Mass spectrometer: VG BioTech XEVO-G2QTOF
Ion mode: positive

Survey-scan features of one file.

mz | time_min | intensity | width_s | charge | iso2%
559.668 | 7.75 | 2.6e2 | 5 | - | -
475.167 | 7.75 | 1.9e2 | 5 | - | -
328.626 | 7.75 | 1.8e2 | 6 | - | -
147.078 | 7.75 | 1.4e2 | 9 | - | -
324.589 | 7.77 | 1.8e2 | 7 | - | -
1059.381 | 7.77 | 1.2e2 | 4 | - | -
467.251 | 7.78 | 2.3e2 | 5 | - | -
281.246 | 7.78 | 1.9e2 | 13 | - | -
130.968 | 7.78 | 1.4e2 | 4 | - | -
251.134 | 7.78 | 1.2e2 | 11 | - | -
181.161 | 7.79 | 1.6e2 | 2 | - | -
156.989 | 7.79 | 1.3e2 | 4 | - | -
449.241 | 7.79 | 1.2e2 | 5 | - | -
465.237 | 7.79 | 1.2e2 | 4 | - | -
111.520 | 7.79 | 1.2e2 | 2 | - | -
251.140 | 7.80 | 2.2e2 | 6 | - | -
188.958 | 7.80 | 1.8e2 | 5 | - | -
329.007 | 7.80 | 1.2e2 | 4 | - | -
325.083 | 7.80 | 2.7e2 | 2 | - | -
251.203 | 7.80 | 1.5e2 | 5 | - | -
224.162 | 7.80 | 1.5e2 | 2 | - | -
565.223 | 7.80 | 1.4e2 | 2 | - | -
572.332 | 7.80 | 1.4e2 | 2 | - | -
160.096 | 7.81 | 1.8e2 | 4 | - | -
186.956 | 7.82 | 1.3e2 | 5 | - | -
149.930 | 7.82 | 1.2e2 | 3 | - | -
169.975 | 7.82 | 1.2e2 | 4 | - | -
139.986 | 7.85 | 2.4e2 | 3 | - | -
449.114 | 7.85 | 1.8e2 | 4 | - | -
355.098 | 7.85 | 1.1e2 | 4 | - | -
128.106 | 7.86 | 1.3e2 | 4 | - | -
102.033 | 7.86 | 1.2e2 | 1 | - | -
153.127 | 7.86 | 1.2e2 | 4 | - | -
163.150 | 7.86 | 1.1e2 | 4 | - | -
90.506 | 7.86 | 3.0e2 | 2 | - | -
188.956 | 7.86 | 2.0e2 | 3 | - | -
297.244 | 7.87 | 1.5e2 | 2 | - | -
147.078 | 7.87 | 1.2e2 | 2 | - | -
149.933 | 7.87 | 1.1e2 | 5 | - | -
186.953 | 7.87 | 1.5e2 | 3 | - | -
